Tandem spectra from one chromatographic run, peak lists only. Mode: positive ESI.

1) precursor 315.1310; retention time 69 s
strong (>30%): 149.060
medium (5-30%): 150.062 105.033

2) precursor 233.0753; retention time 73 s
strong (>30%): 233.078
medium (5-30%): 215.022 202.018 198.111 197.009 196.004 192.007 185.049 149.069 136.006 105.037
weak (<5%): 218.982 175.077

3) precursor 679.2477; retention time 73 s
strong (>30%): 365.135 337.108
medium (5-30%): 366.138 338.113 337.068
weak (<5%): 597.928 547.992 367.149

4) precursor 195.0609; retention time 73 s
strong (>30%): 195.062
medium (5-30%): 189.971 173.015 168.068 165.042 159.053 153.032 133.090 114.962 89.054

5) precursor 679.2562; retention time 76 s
strong (>30%): 365.135 337.104
medium (5-30%): 366.141 338.108

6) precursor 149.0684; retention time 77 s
strong (>30%): 105.033
medium (5-30%): 146.040 136.038 131.070 130.022 130.006 106.027 105.014 97.011 88.983 84.960 77.037

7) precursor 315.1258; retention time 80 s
strong (>30%): 149.059
medium (5-30%): 150.062 105.034

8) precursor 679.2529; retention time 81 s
strong (>30%): 365.136 337.103
medium (5-30%): 367.142 366.140 338.108
weak (<5%): 337.067

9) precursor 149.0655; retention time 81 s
strong (>30%): 105.033
medium (5-30%): 147.047 132.004 130.049 84.958

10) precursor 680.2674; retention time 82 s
strong (>30%): 365.135 337.105
medium (5-30%): 366.139 338.107

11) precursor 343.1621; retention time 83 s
strong (>30%): 163.074 105.034
medium (5-30%): 300.012 289.897 285.017 273.045 261.021 164.079 107.038
weak (<5%): 318.092 314.974 309.846 213.902 103.076

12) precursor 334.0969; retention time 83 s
strong (>30%): 149.060
medium (5-30%): 334.096 150.065 105.032
weak (<5%): 268.013 247.111

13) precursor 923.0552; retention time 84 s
strong (>30%): 789.988 677.977 247.933
medium (5-30%): 790.990 678.964 675.988 657.968 545.949 543.951 453.947 339.942 321.932 248.917 245.935

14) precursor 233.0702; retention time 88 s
strong (>30%): 230.100 215.023 209.060 197.008 106.039 105.031
medium (5-30%): 231.000 228.960 215.914 208.977 192.015 188.938 183.094 158.068

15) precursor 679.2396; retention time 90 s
strong (>30%): 365.136 337.105
medium (5-30%): 366.140 338.109
weak (<5%): 367.148 365.055 346.020

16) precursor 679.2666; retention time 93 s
strong (>30%): 365.135 337.104
medium (5-30%): 366.137 338.103
weak (<5%): 581.576 523.298 508.026 339.111 335.116

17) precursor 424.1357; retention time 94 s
strong (>30%): 292.089 291.085 139.038 123.043
medium (5-30%): 293.091 223.096 207.066 165.055 147.044 140.044
weak (<5%): 224.098 172.984 151.039 148.049

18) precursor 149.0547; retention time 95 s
strong (>30%): 105.032
medium (5-30%): 147.050 130.008 123.953 122.018 121.027 97.029 88.013

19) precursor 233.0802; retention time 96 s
strong (>30%): 105.033
medium (5-30%): 224.069 223.996 219.072 219.023 218.012 215.021 211.058 209.174 209.065 179.978 166.038 158.088 114.969

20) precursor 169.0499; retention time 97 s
strong (>30%): 169.051
medium (5-30%): 154.034 151.075 150.977 142.055 141.054 130.004 127.025 126.029 123.120 109.062 109.031 97.991 79.054

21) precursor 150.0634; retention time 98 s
strong (>30%): 150.062 105.033
medium (5-30%): 148.124 141.090 138.044 131.002 128.020 127.000 107.038

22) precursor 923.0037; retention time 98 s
strong (>30%): 923.010 789.986 677.973
medium (5-30%): 790.992 675.979 566.952 565.966 543.958 431.943 321.930 319.933 299.928 247.931 236.963

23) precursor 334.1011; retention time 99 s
strong (>30%): 150.062 149.060
medium (5-30%): 329.030 304.045 286.854 246.989 228.934 105.034
weak (<5%): 256.065 238.049 228.198 220.051 217.067 136.037

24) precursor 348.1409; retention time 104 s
strong (>30%): 348.144
medium (5-30%): 332.301 325.060 306.016 251.123 204.049 200.089 177.014 153.051 149.055 139.005 131.046 117.070 107.052

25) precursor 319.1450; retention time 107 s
strong (>30%): 319.142 277.132
medium (5-30%): 303.131 302.120 284.113 277.256 259.124 248.897 231.074 202.039 172.098 150.064 149.058 146.025

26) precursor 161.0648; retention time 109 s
strong (>30%): 161.065
medium (5-30%): 148.057 143.071 141.048 139.039 126.044 125.060 113.035
weak (<5%): 149.985 107.046

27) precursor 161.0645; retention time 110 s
strong (>30%): 161.065
medium (5-30%): 148.055 139.047
weak (<5%): 155.017 149.064 145.014 142.962 140.046 136.961 128.983 126.044 119.000 116.081 80.946

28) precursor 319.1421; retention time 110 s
strong (>30%): 319.139 277.128
medium (5-30%): 303.130 302.125 261.133 260.123 259.119 254.105 233.140 197.011 188.069 151.062 150.060 149.051

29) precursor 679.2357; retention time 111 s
strong (>30%): 365.137 337.105
medium (5-30%): 366.143 338.105
weak (<5%): 367.138 339.127

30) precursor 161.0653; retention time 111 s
strong (>30%): 161.065
medium (5-30%): 148.060 139.053 138.886 126.040 121.036 113.960 106.989 90.016 81.070
weak (<5%): 119.150

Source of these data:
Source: Homo sapiens
Instrument: maXis
Material: feces
Data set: Danone fermentation study
